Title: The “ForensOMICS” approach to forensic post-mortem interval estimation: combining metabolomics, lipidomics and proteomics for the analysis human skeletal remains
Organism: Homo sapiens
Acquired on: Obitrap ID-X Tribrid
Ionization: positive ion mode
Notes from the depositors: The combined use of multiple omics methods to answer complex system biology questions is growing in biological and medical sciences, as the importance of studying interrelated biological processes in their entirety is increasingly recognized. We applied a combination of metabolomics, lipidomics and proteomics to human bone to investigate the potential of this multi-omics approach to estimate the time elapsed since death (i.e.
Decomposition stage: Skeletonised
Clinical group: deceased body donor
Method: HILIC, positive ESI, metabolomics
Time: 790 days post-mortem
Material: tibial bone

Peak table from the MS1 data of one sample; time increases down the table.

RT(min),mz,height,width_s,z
0.05,708.5094,1.2e5,4,1
0.09,173.4619,2.1e5,3,-
0.09,836.5858,1.1e5,5,-
0.09,946.1498,5.1e4,5,-
0.19,173.4595,1.3e5,4,-
0.22,534.7192,6.0e4,6,-
0.25,721.5045,1.6e5,9,-
0.25,901.6215,1.2e5,2,2
0.25,800.5571,1.0e5,2,-
0.25,820.0099,1.0e5,2,2
0.25,217.1039,9.7e4,2,-
0.25,626.0613,8.8e4,4,-
0.25,583.7418,8.5e4,3,-
0.25,539.7162,8.4e4,4,-
0.25,554.3917,7.6e4,2,-
0.25,784.4874,6.3e4,2,-
0.25,864.0345,5.9e4,4,-
0.25,578.3674,5.3e4,3,-
0.25,622.3932,5.2e4,3,-
0.25,553.3526,5.2e4,6,-
0.25,666.4662,5.1e4,8,-
0.25,680.8037,4.6e4,5,-
0.33,173.4610,1.6e5,4,-
0.33,484.3793,5.4e4,8,-
0.44,173.4621,1.2e5,6,-
0.55,709.5130,1.0e5,13,-
0.56,471.7945,1.0e5,9,-
0.56,453.7841,7.3e4,2,-
0.56,673.4946,5.1e4,10,-
0.57,416.2846,6.7e4,9,-
0.57,651.4822,6.0e4,9,-
0.57,607.4559,5.2e4,12,-
0.57,695.5079,4.6e4,8,2
0.58,655.0776,5.9e4,9,-
0.58,582.5914,5.7e4,12,1
0.58,627.4346,5.4e4,16,-
0.58,761.5463,5.1e4,9,2
0.58,739.5346,4.7e4,15,-
0.60,708.5096,1.8e5,19,-
0.60,328.2319,1.2e5,9,-
0.60,284.2058,1.2e5,9,-
0.60,372.2588,1.1e5,9,-
0.60,504.3368,6.6e4,6,-
0.60,460.3108,6.6e4,7,-
0.60,422.3833,6.5e4,11,-
0.60,466.4093,5.0e4,10,-
0.60,525.0414,4.7e4,13,-
0.60,585.4426,4.5e4,8,-
0.60,783.5594,4.4e4,5,-
0.61,519.3758,4.7e4,2,-
0.63,173.4617,2.9e5,3,-
0.63,902.1243,9.4e4,3,-
0.63,173.4590,8.9e4,9,-
0.63,494.3179,7.3e4,7,-
0.63,378.3574,6.5e4,9,-
0.63,740.0357,5.4e4,12,2
0.63,717.5205,4.9e4,13,-
0.63,474.2896,4.8e4,5,-
0.63,464.3723,4.6e4,6,-
0.63,484.3788,4.6e4,5,-
0.63,587.3646,4.4e4,8,-
0.68,582.3696,7.7e4,10,-
0.68,627.1004,6.0e4,5,-
0.68,651.7877,5.9e4,3,-
0.68,885.5476,4.6e4,14,-
0.68,427.3771,4.4e4,8,-
0.81,821.5675,1.7e5,3,-
0.81,539.0478,1.6e5,4,-
0.81,284.2056,1.4e5,2,-
0.81,753.9706,1.4e5,2,-
0.81,511.3260,1.1e5,9,-
0.81,844.0818,9.3e4,6,-
0.81,327.3805,8.9e4,6,-
0.81,924.1366,8.7e4,3,2
0.81,436.3986,8.3e4,7,-
0.81,240.1797,7.3e4,27,-
0.81,744.4509,6.2e4,3,-
0.81,611.7204,6.0e4,6,-
0.81,492.3760,5.9e4,8,-
0.81,776.4834,5.8e4,4,-
0.81,585.4426,5.5e4,3,-
0.81,695.5087,5.4e4,2,-
0.81,718.0230,5.1e4,6,-
0.81,600.4302,4.9e4,9,2
0.81,342.2113,4.8e4,6,-
0.81,464.3724,4.8e4,8,-
0.81,886.0490,4.7e4,12,-
0.81,392.3731,4.6e4,58,-
0.81,655.0769,4.5e4,7,3
0.81,866.5977,4.5e4,8,-
0.81,298.1849,4.5e4,12,-
0.84,690.9940,5.9e4,9,-
0.85,173.4620,2.3e5,2,-
0.85,857.5965,2.0e5,9,-
0.85,822.0693,1.2e5,5,-
0.85,636.4443,9.2e4,3,-
0.85,800.5580,8.6e4,6,-
0.85,793.0617,7.9e4,8,-
0.85,819.5086,7.7e4,12,2
0.85,841.5213,7.6e4,6,-
0.85,597.0449,7.4e4,3,-
0.85,842.5232,6.6e4,3,-
0.85,584.4712,5.8e4,2,-
0.85,887.6073,5.7e4,3,-
0.85,844.5843,5.4e4,12,-
0.85,401.7630,5.4e4,10,-
0.85,492.8147,4.8e4,5,-
0.85,945.6488,4.5e4,21,-
0.89,688.4330,7.8e4,6,-
0.89,533.8407,6.7e4,3,-
0.89,627.0999,5.7e4,3,-
0.89,695.5086,4.6e4,4,-
0.98,888.1087,5.5e4,14,-
1.01,173.4618,1.4e5,9,-
1.02,583.7426,6.1e4,17,-
1.05,173.4603,2.3e5,3,-
1.05,592.4179,1.7e5,20,-
1.05,865.5941,8.0e4,8,-
1.05,880.6119,7.3e4,2,-
1.05,640.7369,6.3e4,4,-
1.05,822.5709,6.1e4,8,-
1.05,626.3956,4.5e4,23,-
1.05,628.1927,4.4e4,9,-
1.05,600.4302,4.4e4,9,-
1.09,611.0514,9.3e4,8,-
1.09,519.3753,5.4e4,3,-
1.11,173.4605,2.4e5,3,-
1.17,525.0410,5.2e4,6,-
1.19,687.9315,2.2e5,2,-
1.19,753.9705,1.4e5,2,-
1.19,582.0352,1.4e5,6,-
1.19,771.0482,1.1e5,3,-
1.19,328.2318,1.0e5,3,-
1.19,797.9968,8.2e4,3,-
1.19,646.9681,7.5e4,2,-
1.19,217.1044,6.2e4,3,-
1.19,392.7480,4.8e4,4,-
1.19,673.4944,4.5e4,2,-
1.23,173.4631,6.3e4,4,-
1.30,173.4598,1.3e5,13,-
1.34,524.3724,1.2e5,3,-
1.34,865.5931,8.7e4,2,-
1.34,496.4196,8.4e4,4,-
1.34,370.7350,8.0e4,3,-
1.34,479.6422,7.6e4,3,-
1.34,815.0754,7.4e4,5,-
1.34,863.5341,7.0e4,3,2
1.34,624.9549,6.9e4,4,-
1.34,622.3938,6.7e4,3,-
1.34,842.0218,6.7e4,4,-
1.34,511.8273,6.1e4,9,-
1.34,754.4724,5.3e4,9,-
1.34,688.4327,5.2e4,12,-
1.34,745.5847,5.2e4,10,-
1.34,528.9058,4.9e4,11,-
1.34,924.6392,4.6e4,7,-
1.34,779.0469,4.5e4,8,-
1.34,788.4765,4.4e4,10,-
1.36,484.3790,4.4e4,19,-
1.39,775.4824,1.3e5,4,-
1.39,567.6940,1.1e5,2,-
1.39,523.6682,7.9e4,5,-
1.39,880.6131,7.0e4,4,-
1.39,508.9930,6.7e4,5,-
1.39,379.2484,6.7e4,5,-
1.39,866.0952,6.6e4,9,-
1.39,538.6779,4.5e4,6,-
1.39,578.7451,4.4e4,3,-
1.40,469.8615,4.6e4,12,-
1.43,173.4623,2.3e5,3,-
1.47,533.8406,5.3e4,17,-
1.49,173.4617,1.7e5,3,-
1.49,445.7888,4.8e4,9,-
1.51,505.0893,5.7e4,5,-
1.54,582.3694,5.6e4,17,-
1.55,328.2319,9.4e4,3,-
1.55,332.3301,8.8e4,6,-
1.55,305.1560,8.0e4,3,-
1.55,858.5996,7.9e4,7,-
1.55,793.0620,7.6e4,3,-
1.55,776.4835,7.2e4,3,-
1.55,261.1300,5.9e4,4,-
1.55,372.2588,5.0e4,3,-
1.55,349.1827,4.8e4,5,-
1.55,779.0469,4.5e4,3,-
1.55,820.5048,4.4e4,7,-
1.55,798.4993,4.4e4,6,-
1.60,832.2379,2.0e5,5,-
1.60,833.2384,1.9e5,4,-
1.60,834.2369,1.6e5,4,-
1.60,750.5192,1.6e5,5,-
1.60,709.3778,1.4e5,6,-
1.60,980.2760,1.0e5,4,1
1.60,908.2547,8.8e4,4,1
1.60,625.7273,8.7e4,4,-
1.60,680.5470,8.7e4,3,-
1.60,662.8303,7.7e4,4,-
1.60,519.0411,6.5e4,7,-
1.60,479.6424,6.2e4,2,-
1.60,564.0699,5.5e4,4,-
